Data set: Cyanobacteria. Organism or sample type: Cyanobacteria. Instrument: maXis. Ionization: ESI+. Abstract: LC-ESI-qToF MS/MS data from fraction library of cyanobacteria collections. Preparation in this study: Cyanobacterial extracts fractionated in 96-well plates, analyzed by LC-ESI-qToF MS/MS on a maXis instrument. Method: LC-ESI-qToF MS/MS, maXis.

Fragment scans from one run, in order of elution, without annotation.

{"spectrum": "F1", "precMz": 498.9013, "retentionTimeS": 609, "mz_values": [226.953, 362.930, 158.963, 497.242, 430.914, 496.566, 455.300, 343.163, 428.285, 320.870, 312.324, 129.990, 364.938, 496.810], "intensity_values": [100, 30, 21, 18, 12, 11, 10, 9, 9, 8, 8, 8, 8, 8]}

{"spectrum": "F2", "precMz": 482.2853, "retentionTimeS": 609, "mz_values": [441.297, 433.395, 479.460, 226.954, 362.948, 412.720, 445.331, 479.495, 200.952, 479.203, 258.276, 442.305, 169.046, 354.369], "intensity_values": [100, 40, 38, 37, 35, 35, 34, 34, 33, 33, 32, 32, 31, 31]}

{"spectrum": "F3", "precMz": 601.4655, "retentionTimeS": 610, "mz_values": [601.466, 226.948, 599.410, 599.448, 259.067, 133.090, 265.968, 173.071, 517.282, 562.250, 200.952, 437.441, 158.968, 475.173], "intensity_values": [100, 35, 27, 12, 11, 11, 10, 10, 10, 9, 9, 9, 9, 9]}

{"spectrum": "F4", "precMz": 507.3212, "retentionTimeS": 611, "mz_values": [507.329, 505.318, 505.360, 505.393, 167.075, 167.006, 442.341, 505.218, 322.867, 376.151, 504.312, 251.130, 236.036, 492.323], "intensity_values": [100, 23, 18, 12, 9, 9, 9, 9, 9, 9, 9, 8, 8, 8]}

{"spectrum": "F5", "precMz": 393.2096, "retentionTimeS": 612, "mz_values": [393.211, 151.031, 391.278, 391.185, 328.218, 349.297, 391.242, 195.093, 232.092], "intensity_values": [100, 8, 7, 6, 5, 5, 5, 5, 5]}

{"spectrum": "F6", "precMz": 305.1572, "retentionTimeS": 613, "mz_values": [305.159, 263.908, 284.294, 216.898, 303.105, 303.142], "intensity_values": [100, 7, 7, 6, 6, 6]}

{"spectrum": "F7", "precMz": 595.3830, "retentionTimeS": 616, "mz_values": [595.380, 252.879, 226.949, 456.819, 145.122, 320.871, 525.293, 295.160, 527.288, 588.055, 523.292, 593.396, 158.967, 467.533], "intensity_values": [100, 26, 14, 13, 12, 11, 11, 10, 10, 10, 10, 9, 9, 9]}

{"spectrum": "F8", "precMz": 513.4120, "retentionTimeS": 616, "mz_values": [513.414, 510.554, 511.365, 511.426, 489.808, 320.183, 107.963, 128.955, 174.940, 219.025, 471.794, 226.949, 290.793, 379.796], "intensity_values": [100, 17, 14, 14, 11, 10, 9, 9, 9, 9, 9, 8, 8, 8]}

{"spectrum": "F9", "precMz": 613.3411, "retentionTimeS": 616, "mz_values": [613.345, 610.702, 464.354, 255.246, 219.172, 458.458, 345.889, 611.420, 334.240, 407.102, 413.051, 474.938, 527.347, 560.509], "intensity_values": [100, 12, 9, 9, 8, 8, 8, 8, 7, 7, 7, 7, 7, 7]}

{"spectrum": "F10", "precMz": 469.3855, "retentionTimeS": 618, "mz_values": [469.386, 265.959, 466.321, 427.278, 467.338, 197.980, 429.282, 401.930, 466.822, 129.987, 240.921, 245.905, 398.816, 266.964], "intensity_values": [100, 28, 18, 13, 12, 9, 8, 8, 8, 8, 8, 8, 8, 8]}

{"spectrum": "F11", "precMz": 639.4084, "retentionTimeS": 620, "mz_values": [639.405, 226.949, 637.407, 637.466, 158.964, 283.265, 302.208, 282.323, 172.092, 569.311, 206.139, 636.164, 288.152, 401.944], "intensity_values": [100, 18, 18, 15, 14, 12, 12, 8, 8, 8, 8, 8, 8, 8]}

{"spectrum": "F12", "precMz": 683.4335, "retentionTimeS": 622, "mz_values": [683.436, 613.338, 444.398, 587.451, 481.924, 289.051, 663.466, 249.966, 382.437, 599.339, 226.952, 308.209, 498.891, 593.031], "intensity_values": [100, 15, 10, 10, 10, 9, 9, 9, 9, 9, 8, 8, 8, 8]}

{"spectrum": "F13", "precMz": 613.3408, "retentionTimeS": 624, "mz_values": [613.335, 611.416, 158.964, 552.373, 311.931, 270.979, 591.749, 601.437, 340.936, 439.148, 227.194, 257.062, 313.195, 469.916], "intensity_values": [100, 51, 23, 11, 10, 10, 10, 10, 10, 10, 10, 10, 9, 9]}

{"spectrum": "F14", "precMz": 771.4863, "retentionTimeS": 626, "mz_values": [771.485, 226.952, 498.906, 430.914, 362.929, 566.888, 158.968, 456.827, 702.864, 701.394, 463.356, 227.956, 582.749, 366.136], "intensity_values": [100, 53, 32, 22, 19, 17, 15, 11, 11, 10, 9, 9, 9, 8]}

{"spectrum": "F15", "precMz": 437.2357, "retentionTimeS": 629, "mz_values": [437.236, 320.868, 169.049, 204.963, 435.339, 300.974, 371.161, 407.219, 252.895, 374.258, 184.885, 233.038, 419.255, 435.372], "intensity_values": [100, 14, 7, 7, 6, 6, 5, 5, 5, 5, 5, 5, 5, 4]}

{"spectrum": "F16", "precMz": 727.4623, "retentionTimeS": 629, "mz_values": [727.461, 685.437, 311.254, 686.430, 686.484, 226.953, 174.997, 305.124, 200.957, 362.925, 252.924, 725.402, 158.964, 320.207], "intensity_values": [100, 16, 15, 15, 14, 14, 13, 12, 12, 12, 12, 12, 11, 11]}

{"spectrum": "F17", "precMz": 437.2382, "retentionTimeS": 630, "mz_values": [437.237, 435.307, 184.889, 252.890, 393.322, 435.501, 399.046, 261.320, 140.994, 173.083, 421.339, 214.255, 320.857, 388.855], "intensity_values": [100, 7, 7, 7, 7, 7, 6, 6, 6, 6, 5, 5, 5, 5]}

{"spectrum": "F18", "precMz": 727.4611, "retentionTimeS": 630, "mz_values": [727.463, 592.807, 685.432, 226.952, 441.292, 524.828, 456.840, 725.532, 173.081, 248.145, 655.372, 243.135, 725.424, 158.962], "intensity_values": [100, 39, 17, 17, 15, 13, 12, 12, 11, 10, 10, 10, 10, 10]}

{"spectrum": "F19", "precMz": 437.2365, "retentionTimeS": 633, "mz_values": [437.237, 184.889, 320.861, 435.212, 406.211, 253.881, 435.296, 435.343, 127.039, 300.964, 374.997, 183.104, 435.158, 214.253], "intensity_values": [100, 17, 16, 14, 11, 10, 10, 10, 10, 9, 9, 9, 9, 9]}

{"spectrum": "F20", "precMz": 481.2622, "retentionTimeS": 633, "mz_values": [441.298, 481.260, 442.303, 443.309, 277.131, 281.007, 419.267, 298.318, 268.293, 441.353, 233.175, 196.114, 179.876, 206.070], "intensity_values": [100, 58, 30, 9, 7, 6, 6, 6, 6, 6, 5, 5, 5, 5]}

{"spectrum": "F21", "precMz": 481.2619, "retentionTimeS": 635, "mz_values": [441.295, 481.261, 442.302, 228.232, 256.266, 153.100, 151.114, 284.294, 405.217, 439.206, 419.320, 313.117, 462.309, 109.102], "intensity_values": [100, 58, 25, 12, 9, 6, 6, 6, 6, 6, 5, 5, 5, 5]}

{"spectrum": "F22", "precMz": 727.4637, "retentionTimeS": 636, "mz_values": [727.459, 311.260, 725.445, 593.338, 686.438, 346.804, 524.822, 248.211, 142.941, 694.442, 249.174, 320.892, 657.364, 143.034], "intensity_values": [100, 14, 13, 12, 12, 11, 11, 11, 10, 10, 10, 10, 9, 9]}

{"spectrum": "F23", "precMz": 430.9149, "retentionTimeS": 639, "mz_values": [226.951, 429.245, 158.964, 429.315, 226.789, 107.088, 217.167, 388.353, 412.371, 416.248, 312.297, 176.100, 215.151, 428.227], "intensity_values": [100, 23, 17, 15, 11, 11, 10, 10, 10, 10, 9, 8, 8, 8]}

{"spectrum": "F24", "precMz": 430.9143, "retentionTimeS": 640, "mz_values": [226.951, 158.962, 429.319, 429.290, 429.172, 415.256, 296.996, 293.184, 397.240, 252.870, 375.190, 184.885, 362.928, 387.255], "intensity_values": [100, 19, 16, 14, 14, 13, 10, 8, 8, 8, 8, 8, 8, 8]}

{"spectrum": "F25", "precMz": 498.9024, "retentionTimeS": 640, "mz_values": [226.952, 158.964, 294.934, 184.889, 456.323, 463.274, 318.869, 455.305, 495.250, 90.977, 231.080, 497.322, 362.923, 394.262], "intensity_values": [100, 15, 13, 13, 13, 11, 11, 11, 10, 10, 9, 9, 9, 9]}

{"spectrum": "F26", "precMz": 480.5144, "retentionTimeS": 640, "mz_values": [480.514, 441.296, 442.296, 443.311, 228.233, 141.998, 186.184, 155.069, 339.068, 405.297, 435.361, 460.279, 256.265, 443.241], "intensity_values": [100, 80, 31, 22, 13, 12, 12, 11, 11, 11, 10, 10, 10, 10]}

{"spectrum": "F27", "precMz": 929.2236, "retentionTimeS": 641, "mz_values": [929.226, 226.952, 446.124, 456.828, 441.301, 158.961, 355.066, 356.066, 341.042, 434.004, 711.448, 164.926, 303.084, 593.289], "intensity_values": [100, 25, 17, 17, 16, 14, 12, 12, 11, 10, 10, 9, 9, 9]}

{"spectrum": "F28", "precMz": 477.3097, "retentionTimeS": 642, "mz_values": [477.304, 474.359, 441.764, 475.338, 475.258, 399.716, 283.341, 181.977, 362.925, 475.081, 209.030, 251.158, 271.134, 474.800], "intensity_values": [100, 65, 55, 50, 42, 41, 40, 39, 39, 39, 38, 38, 38, 38]}

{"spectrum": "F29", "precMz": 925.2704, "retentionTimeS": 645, "mz_values": [355.068, 372.104, 226.952, 371.102, 445.121, 922.015, 429.088, 356.068, 923.029, 442.297, 223.062, 267.000, 357.065, 341.020], "intensity_values": [100, 75, 55, 51, 46, 42, 41, 40, 31, 31, 29, 28, 25, 24]}

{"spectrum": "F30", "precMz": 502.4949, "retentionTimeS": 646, "mz_values": [502.496, 437.236, 226.953, 197.983, 227.953, 500.514, 320.858, 184.888, 156.079, 232.987, 485.405, 457.275, 345.146, 461.377], "intensity_values": [100, 21, 18, 17, 17, 16, 14, 13, 11, 10, 10, 10, 9, 9]}

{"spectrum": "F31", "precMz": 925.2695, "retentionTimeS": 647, "mz_values": [371.103, 355.071, 445.118, 373.096, 372.101, 356.074, 922.011, 429.091, 223.064, 281.051, 446.118, 925.268, 299.058, 285.010], "intensity_values": [100, 92, 86, 63, 53, 50, 44, 43, 43, 43, 41, 37, 32, 31]}

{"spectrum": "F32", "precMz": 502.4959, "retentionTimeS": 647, "mz_values": [502.495, 226.956, 388.843, 437.228, 500.331, 466.285, 252.879, 333.215, 333.150, 237.226, 320.862, 433.242, 441.291, 175.016], "intensity_values": [100, 14, 12, 12, 11, 8, 7, 7, 7, 7, 7, 7, 7, 6]}

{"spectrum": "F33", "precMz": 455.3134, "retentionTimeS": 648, "mz_values": [455.315, 453.286, 453.211, 413.259, 419.247, 184.889, 386.187, 175.042, 322.866, 357.185, 215.119, 415.271, 452.278, 175.012], "intensity_values": [100, 8, 3, 3, 3, 3, 3, 2, 2, 2, 2, 2, 2, 2]}

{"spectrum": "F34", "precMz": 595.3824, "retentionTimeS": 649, "mz_values": [595.379, 525.292, 252.872, 184.891, 562.362, 388.879, 393.208, 593.389, 338.174, 254.868, 526.813, 523.839, 452.482, 285.301], "intensity_values": [100, 21, 12, 10, 10, 9, 9, 9, 8, 8, 8, 8, 7, 7]}

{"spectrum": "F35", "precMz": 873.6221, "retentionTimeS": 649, "mz_values": [441.297, 455.313, 226.952, 438.502, 442.298, 439.506, 362.934, 430.914, 456.315, 498.900, 265.961, 300.961, 592.268, 594.266], "intensity_values": [100, 86, 61, 39, 26, 25, 17, 16, 15, 15, 15, 15, 13, 12]}

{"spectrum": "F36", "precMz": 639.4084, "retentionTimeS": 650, "mz_values": [639.408, 637.390, 569.317, 430.906, 362.926, 122.102, 637.345, 243.120, 570.323, 162.911, 283.271, 565.175, 330.236, 300.975], "intensity_values": [100, 11, 11, 9, 8, 7, 7, 7, 7, 7, 7, 7, 6, 6]}

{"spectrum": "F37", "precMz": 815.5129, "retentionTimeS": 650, "mz_values": [815.513, 226.954, 441.308, 200.951, 388.852, 210.047, 813.515, 268.959, 385.172, 142.944, 242.928, 747.514, 601.507, 177.111], "intensity_values": [100, 25, 19, 18, 15, 14, 14, 14, 13, 13, 13, 11, 11, 11]}

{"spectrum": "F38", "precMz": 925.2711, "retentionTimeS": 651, "mz_values": [922.008, 355.069, 226.956, 281.050, 341.027, 441.296, 431.083, 429.085, 266.994, 372.104, 223.060, 371.098, 158.963, 520.141], "intensity_values": [100, 90, 78, 63, 60, 53, 52, 44, 43, 43, 42, 42, 42, 40]}

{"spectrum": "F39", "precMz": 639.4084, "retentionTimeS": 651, "mz_values": [639.409, 637.447, 283.261, 569.322, 637.362, 129.983, 171.055, 122.101, 574.338, 430.905, 150.127, 568.348, 167.143, 432.918], "intensity_values": [100, 10, 9, 9, 8, 7, 7, 7, 7, 6, 6, 6, 6, 6]}

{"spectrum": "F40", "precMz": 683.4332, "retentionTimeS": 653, "mz_values": [683.434, 227.955, 379.923, 265.980, 681.411, 252.879, 614.345, 681.461, 510.855, 184.902, 613.334, 313.335, 469.928, 539.250], "intensity_values": [100, 13, 11, 9, 9, 9, 9, 9, 8, 8, 8, 8, 8, 8]}

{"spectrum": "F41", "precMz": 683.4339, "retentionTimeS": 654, "mz_values": [683.433, 613.342, 226.953, 362.914, 391.895, 300.968, 430.915, 495.472, 184.134, 481.882, 294.874, 639.543, 673.410, 210.156], "intensity_values": [100, 9, 9, 9, 8, 8, 8, 8, 7, 7, 7, 7, 7, 7]}

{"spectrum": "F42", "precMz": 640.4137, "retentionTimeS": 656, "mz_values": [640.405, 569.308, 226.953, 283.268, 570.323, 523.246, 336.927, 135.009, 129.992, 140.078, 597.377, 298.019, 638.668, 333.202], "intensity_values": [100, 28, 27, 27, 24, 23, 20, 20, 19, 18, 18, 16, 16, 16]}

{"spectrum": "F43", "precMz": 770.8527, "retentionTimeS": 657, "mz_values": [226.952, 498.908, 158.966, 566.882, 362.922, 430.913, 359.875, 252.870, 440.521, 338.115, 537.210, 319.221, 336.953, 451.800], "intensity_values": [100, 40, 35, 32, 28, 27, 17, 16, 14, 14, 14, 13, 12, 12]}

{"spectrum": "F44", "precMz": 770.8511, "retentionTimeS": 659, "mz_values": [226.951, 498.903, 566.886, 158.964, 362.926, 567.886, 430.913, 227.953, 228.961, 768.519, 287.119, 559.350, 632.555, 229.965], "intensity_values": [100, 57, 33, 23, 20, 18, 17, 15, 14, 13, 13, 13, 12, 12]}

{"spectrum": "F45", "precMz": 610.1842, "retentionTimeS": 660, "mz_values": [610.182, 355.070, 221.086, 356.071, 266.999, 285.008, 267.999, 281.051, 608.669, 400.983, 418.996, 371.107, 226.950, 299.059], "intensity_values": [100, 96, 32, 31, 27, 25, 24, 22, 17, 16, 16, 16, 15, 14]}

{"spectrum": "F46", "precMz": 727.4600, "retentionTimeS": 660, "mz_values": [727.460, 362.928, 252.881, 388.855, 686.759, 226.975, 173.078, 176.102, 685.433, 592.835, 250.889, 498.911, 184.888, 188.065], "intensity_values": [100, 12, 11, 8, 8, 8, 8, 7, 7, 7, 7, 7, 7, 7]}

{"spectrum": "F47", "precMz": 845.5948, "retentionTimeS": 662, "mz_values": [845.593, 226.951, 265.964, 349.240, 430.915, 163.007, 777.816, 435.855, 350.811, 709.603, 397.792, 197.983, 315.223, 393.820], "intensity_values": [100, 16, 14, 11, 11, 10, 9, 9, 9, 9, 8, 8, 8, 8]}

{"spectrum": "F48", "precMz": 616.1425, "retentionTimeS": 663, "mz_values": [613.183, 616.137, 614.179, 357.067, 358.068, 284.048, 222.084, 356.069, 301.060, 267.995, 355.070, 613.342, 287.005, 614.340], "intensity_values": [100, 77, 77, 61, 45, 43, 39, 36, 33, 31, 30, 28, 25, 22]}

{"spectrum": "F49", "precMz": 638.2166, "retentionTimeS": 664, "mz_values": [638.215, 362.930, 226.950, 635.108, 158.965, 636.421, 430.912, 636.110, 265.957, 283.256, 569.315, 431.920, 498.902, 363.928], "intensity_values": [100, 36, 36, 24, 24, 22, 18, 18, 17, 14, 14, 12, 12, 12]}

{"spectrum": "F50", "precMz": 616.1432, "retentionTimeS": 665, "mz_values": [614.181, 616.141, 613.184, 358.069, 357.068, 613.340, 356.072, 268.996, 283.051, 612.180, 281.051, 301.057, 614.342, 355.071], "intensity_values": [100, 92, 83, 65, 51, 48, 37, 35, 30, 24, 23, 22, 21, 21]}

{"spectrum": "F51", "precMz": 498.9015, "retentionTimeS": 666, "mz_values": [226.952, 362.924, 158.969, 455.317, 497.267, 275.107, 294.941, 497.233, 252.878, 496.864, 451.289, 430.934, 456.325, 419.382], "intensity_values": [100, 30, 21, 19, 13, 12, 12, 11, 11, 9, 9, 8, 8, 8]}

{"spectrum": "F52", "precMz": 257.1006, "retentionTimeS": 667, "mz_values": [257.099, 239.148, 255.192, 212.160, 217.120, 198.084, 198.137, 159.125, 188.092, 196.100, 255.223, 201.140, 120.992, 255.058], "intensity_values": [100, 8, 8, 6, 6, 6, 6, 6, 6, 6, 5, 5, 5, 5]}

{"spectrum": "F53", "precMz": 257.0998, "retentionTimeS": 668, "mz_values": [257.099, 255.113, 255.190, 175.113, 190.901, 255.156, 216.141, 239.153, 198.103, 139.079, 187.037, 189.084], "intensity_values": [100, 5, 4, 4, 4, 4, 4, 4, 3, 3, 3, 3]}

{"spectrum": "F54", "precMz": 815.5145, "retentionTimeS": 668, "mz_values": [815.506, 226.952, 158.966, 618.431, 463.250, 508.926, 338.129, 379.914, 461.983, 542.925, 448.210, 339.041, 806.950, 205.119], "intensity_values": [100, 30, 13, 11, 11, 10, 10, 10, 10, 10, 10, 10, 10, 10]}

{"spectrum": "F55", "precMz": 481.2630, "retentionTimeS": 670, "mz_values": [481.262, 441.294, 442.297, 479.252, 478.779, 218.915, 311.186, 254.143, 464.511, 479.297, 184.112, 478.317, 133.080, 270.281], "intensity_values": [100, 17, 13, 6, 6, 6, 5, 5, 5, 5, 5, 5, 5, 5]}

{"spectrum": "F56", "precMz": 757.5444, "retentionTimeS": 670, "mz_values": [757.540, 755.449, 226.950, 158.961, 488.861, 132.990, 430.915, 313.275, 609.988, 184.985, 293.200, 549.722, 698.969, 363.182], "intensity_values": [100, 20, 15, 13, 12, 11, 11, 10, 10, 9, 9, 9, 9, 9]}

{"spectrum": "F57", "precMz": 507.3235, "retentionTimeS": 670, "mz_values": [507.322, 469.323, 441.298, 504.828, 174.950, 271.333, 374.888, 438.240, 192.971, 326.394, 371.160, 437.232, 171.057, 215.159], "intensity_values": [100, 31, 22, 11, 10, 10, 10, 10, 10, 10, 10, 9, 9, 9]}

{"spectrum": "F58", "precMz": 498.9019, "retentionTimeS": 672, "mz_values": [226.953, 158.961, 362.925, 455.310, 463.276, 456.319, 496.276, 458.950, 227.957, 496.395, 156.116, 292.983, 495.529, 345.172], "intensity_values": [100, 27, 23, 21, 16, 13, 12, 11, 11, 10, 10, 10, 10, 9]}

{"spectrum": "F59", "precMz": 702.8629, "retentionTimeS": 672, "mz_values": [226.953, 430.914, 158.964, 498.900, 362.927, 401.937, 636.419, 190.003, 271.067, 699.443, 184.891, 359.260, 634.880, 350.014], "intensity_values": [100, 90, 41, 36, 23, 18, 16, 13, 11, 11, 11, 11, 11, 11]}

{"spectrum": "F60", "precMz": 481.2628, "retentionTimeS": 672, "mz_values": [481.263, 441.300, 442.302, 478.497, 206.883, 479.257, 250.927, 221.136, 272.262, 213.013, 149.022, 311.095, 411.318, 442.276], "intensity_values": [100, 25, 8, 8, 6, 6, 5, 5, 5, 5, 4, 4, 4, 4]}

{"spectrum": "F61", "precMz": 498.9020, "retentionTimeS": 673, "mz_values": [226.953, 362.927, 455.313, 227.953, 158.966, 265.964, 457.266, 497.258, 424.196, 162.943, 275.249, 184.895, 413.209, 463.274], "intensity_values": [100, 16, 13, 12, 11, 9, 9, 8, 7, 6, 5, 5, 5, 5]}

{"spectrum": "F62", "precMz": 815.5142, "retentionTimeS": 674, "mz_values": [815.513, 226.955, 447.896, 158.962, 767.444, 337.875, 165.010, 813.646, 227.272, 227.206, 442.303, 479.299, 527.457, 362.353], "intensity_values": [100, 26, 14, 14, 11, 10, 9, 9, 8, 8, 8, 8, 7, 7]}

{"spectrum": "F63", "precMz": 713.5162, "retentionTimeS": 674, "mz_values": [713.516, 711.431, 226.952, 158.963, 687.187, 173.089, 430.904, 511.934, 444.864, 711.759, 181.087, 279.149, 645.428, 492.376], "intensity_values": [100, 35, 16, 10, 8, 8, 7, 7, 7, 7, 6, 6, 6, 6]}

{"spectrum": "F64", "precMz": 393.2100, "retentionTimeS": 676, "mz_values": [393.209, 158.964, 265.290, 207.098, 243.844, 297.240, 333.274, 226.952, 349.326, 325.199, 357.343, 391.202], "intensity_values": [100, 12, 7, 5, 5, 4, 4, 4, 4, 4, 4, 3]}

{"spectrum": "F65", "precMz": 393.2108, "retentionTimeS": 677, "mz_values": [393.211, 226.951, 391.309, 390.274, 351.789, 151.092, 271.078, 338.127, 254.868, 391.174, 226.996, 158.968, 323.146, 149.022], "intensity_values": [100, 12, 6, 5, 5, 5, 5, 4, 4, 4, 4, 4, 4, 4]}

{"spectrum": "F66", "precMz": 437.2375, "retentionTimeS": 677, "mz_values": [437.238, 371.162, 216.927, 322.870, 435.208, 320.871, 434.769, 435.337, 357.155, 184.884, 186.236, 270.976, 435.245, 129.999], "intensity_values": [100, 10, 6, 6, 5, 5, 5, 5, 4, 4, 4, 4, 4, 4]}

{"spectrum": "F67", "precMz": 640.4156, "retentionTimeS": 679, "mz_values": [640.412, 226.952, 569.321, 637.462, 284.259, 265.969, 574.569, 309.235, 507.296, 333.943, 594.654, 613.343, 175.035, 200.095], "intensity_values": [100, 49, 37, 30, 29, 27, 25, 24, 24, 23, 23, 23, 22, 22]}

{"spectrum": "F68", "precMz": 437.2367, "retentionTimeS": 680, "mz_values": [437.237, 252.871, 308.067, 184.893, 320.870, 435.294, 434.294, 374.285, 186.217, 267.053, 370.905, 434.681, 232.984, 286.318], "intensity_values": [100, 10, 9, 8, 8, 7, 7, 7, 6, 6, 6, 6, 6, 5]}

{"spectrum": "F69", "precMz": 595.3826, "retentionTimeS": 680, "mz_values": [595.381, 525.291, 226.953, 593.382, 362.928, 252.879, 142.064, 592.462, 218.937, 456.834, 529.357, 592.704, 297.810, 549.435], "intensity_values": [100, 25, 19, 18, 14, 9, 8, 8, 8, 8, 8, 7, 7, 7]}

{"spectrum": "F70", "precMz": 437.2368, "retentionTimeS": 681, "mz_values": [437.235, 158.969, 406.215, 265.964, 129.987, 287.230, 371.149, 304.993, 188.992, 320.881, 434.288, 435.303, 370.111, 321.812], "intensity_values": [100, 5, 5, 5, 5, 5, 4, 4, 4, 4, 4, 4, 4, 4]}

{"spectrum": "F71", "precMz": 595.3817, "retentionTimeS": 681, "mz_values": [595.381, 226.952, 254.282, 492.546, 362.926, 593.352, 294.943, 525.288, 430.925, 456.833, 526.299, 176.142, 230.107, 320.174], "intensity_values": [100, 34, 23, 19, 18, 14, 14, 13, 12, 11, 11, 11, 10, 10]}

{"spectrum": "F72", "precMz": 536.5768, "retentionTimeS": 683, "mz_values": [536.577, 265.963, 284.294, 520.575, 401.970, 226.951, 458.944, 534.565, 256.274, 270.314, 533.550, 188.109, 129.994, 163.124], "intensity_values": [100, 21, 15, 10, 8, 8, 7, 7, 7, 7, 7, 7, 6, 6]}

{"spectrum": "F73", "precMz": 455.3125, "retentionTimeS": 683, "mz_values": [455.310, 452.520, 453.520, 413.281, 438.431, 453.356, 453.810, 272.206, 453.220, 419.242, 452.780, 135.000, 388.941, 289.090], "intensity_values": [100, 67, 48, 15, 12, 12, 11, 11, 11, 11, 11, 10, 10, 10]}

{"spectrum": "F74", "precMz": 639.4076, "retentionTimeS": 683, "mz_values": [639.408, 569.307, 226.949, 297.095, 553.291, 559.562, 158.969, 505.413, 431.926, 189.016, 252.879, 265.961, 534.041, 173.078], "intensity_values": [100, 29, 15, 9, 8, 8, 7, 7, 7, 7, 7, 7, 6, 6]}

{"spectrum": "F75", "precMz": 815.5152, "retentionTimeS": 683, "mz_values": [815.515, 158.963, 362.918, 813.559, 541.902, 270.983, 449.266, 576.940, 226.952, 776.079, 446.372, 484.651, 411.301, 509.318], "intensity_values": [100, 14, 14, 14, 13, 12, 12, 12, 12, 12, 11, 11, 10, 10]}

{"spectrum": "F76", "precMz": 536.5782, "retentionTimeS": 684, "mz_values": [536.575, 265.960, 129.989, 534.558, 286.299, 284.297, 469.328, 226.950, 469.224, 133.082, 500.293, 266.966, 453.802, 495.532], "intensity_values": [100, 16, 11, 9, 9, 8, 7, 6, 6, 6, 6, 5, 5, 5]}

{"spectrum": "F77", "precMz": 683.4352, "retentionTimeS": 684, "mz_values": [683.432, 226.949, 362.931, 593.840, 613.346, 353.088, 617.358, 605.283, 125.105, 438.242, 150.127, 99.079, 679.495, 277.143], "intensity_values": [100, 15, 7, 7, 7, 7, 6, 6, 6, 6, 6, 5, 5, 5]}

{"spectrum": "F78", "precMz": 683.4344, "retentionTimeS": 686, "mz_values": [683.436, 226.951, 613.332, 651.540, 214.124, 188.062, 158.964, 165.128, 414.783, 415.075, 505.345, 260.892, 395.207, 252.873], "intensity_values": [100, 15, 11, 8, 7, 7, 7, 7, 6, 6, 6, 6, 6, 6]}

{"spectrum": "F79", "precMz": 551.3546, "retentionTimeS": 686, "mz_values": [551.353, 265.959, 481.260, 254.291, 548.353, 549.331, 465.249, 482.263, 549.318, 188.103, 549.299, 173.065, 548.289, 549.825], "intensity_values": [100, 24, 24, 18, 18, 18, 13, 13, 13, 12, 11, 11, 11, 10]}

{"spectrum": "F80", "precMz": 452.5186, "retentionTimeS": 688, "mz_values": [452.517, 187.040, 387.192, 243.293, 386.081, 171.013, 226.952, 181.953, 352.109, 228.269, 385.229, 416.337, 435.219, 189.049], "intensity_values": [100, 8, 5, 5, 5, 4, 4, 4, 4, 4, 4, 4, 4, 4]}

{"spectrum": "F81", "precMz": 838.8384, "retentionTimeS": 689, "mz_values": [226.952, 702.866, 770.874, 362.919, 771.491, 158.965, 566.889, 401.938, 430.915, 498.900, 699.127, 567.935, 537.920, 634.880], "intensity_values": [100, 35, 11, 10, 10, 10, 10, 9, 9, 8, 7, 7, 7, 7]}

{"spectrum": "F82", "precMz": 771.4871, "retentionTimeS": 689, "mz_values": [771.483, 226.952, 158.965, 362.928, 430.910, 498.898, 566.894, 769.482, 634.879, 768.551, 702.872, 553.378, 510.562, 534.293], "intensity_values": [100, 54, 33, 32, 24, 19, 18, 12, 11, 9, 9, 8, 8, 8]}

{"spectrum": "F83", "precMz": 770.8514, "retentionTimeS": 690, "mz_values": [226.950, 158.965, 430.913, 498.907, 566.891, 634.872, 362.926, 674.438, 370.287, 274.144, 298.102, 335.253, 516.264, 390.073], "intensity_values": [100, 50, 43, 36, 36, 24, 15, 13, 13, 13, 13, 12, 12, 11]}

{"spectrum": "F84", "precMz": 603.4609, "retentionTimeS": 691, "mz_values": [603.461, 601.356, 291.189, 401.932, 601.448, 226.952, 469.930, 601.465, 333.950, 265.965, 362.928, 437.235, 573.843, 173.099], "intensity_values": [100, 27, 26, 19, 15, 15, 15, 15, 14, 13, 13, 13, 12, 11]}

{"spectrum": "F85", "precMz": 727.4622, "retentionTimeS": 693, "mz_values": [727.460, 685.440, 320.864, 265.974, 226.949, 456.832, 199.101, 271.088, 362.935, 725.441, 142.934, 456.315, 150.130, 272.121], "intensity_values": [100, 13, 12, 10, 7, 6, 6, 5, 5, 5, 5, 5, 5, 5]}

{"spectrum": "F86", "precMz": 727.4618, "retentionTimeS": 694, "mz_values": [727.460, 685.431, 388.854, 226.947, 362.927, 592.810, 725.376, 451.813, 403.488, 725.437, 456.823, 590.837, 657.369, 248.154], "intensity_values": [100, 14, 12, 10, 9, 9, 8, 8, 8, 7, 7, 7, 7, 7]}

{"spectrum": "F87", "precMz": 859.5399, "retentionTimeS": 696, "mz_values": [859.539, 226.957, 441.296, 430.909, 856.741, 593.819, 413.258, 640.415, 137.059, 654.916, 677.855, 821.533, 158.963, 498.899], "intensity_values": [100, 28, 18, 16, 14, 13, 13, 13, 12, 12, 12, 12, 11, 11]}

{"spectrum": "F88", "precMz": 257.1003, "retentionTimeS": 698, "mz_values": [257.101, 71.908, 159.097, 226.145, 213.147, 195.140, 133.087, 225.125, 187.008, 255.191], "intensity_values": [100, 8, 7, 7, 7, 7, 6, 6, 5, 5]}

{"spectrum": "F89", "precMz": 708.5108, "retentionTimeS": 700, "mz_values": [708.509, 663.452, 495.266, 664.461, 607.388, 551.323, 439.200, 496.264, 401.933, 608.394, 552.329, 639.405, 665.463, 383.133], "intensity_values": [100, 75, 72, 41, 41, 40, 25, 21, 16, 14, 13, 13, 11, 10]}

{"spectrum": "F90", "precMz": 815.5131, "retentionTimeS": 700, "mz_values": [815.510, 150.128, 151.133, 226.954, 813.680, 151.079, 813.527, 542.940, 474.924, 538.248, 261.123, 542.972, 293.187, 769.500], "intensity_values": [100, 39, 19, 15, 11, 9, 9, 9, 9, 9, 9, 9, 8, 8]}

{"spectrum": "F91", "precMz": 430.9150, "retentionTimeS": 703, "mz_values": [226.952, 158.964, 429.319, 429.172, 428.479, 429.269, 429.253, 362.927, 184.891, 428.275, 149.027, 318.869, 227.957, 296.952], "intensity_values": [100, 30, 13, 12, 9, 9, 7, 7, 6, 6, 5, 5, 5, 5]}
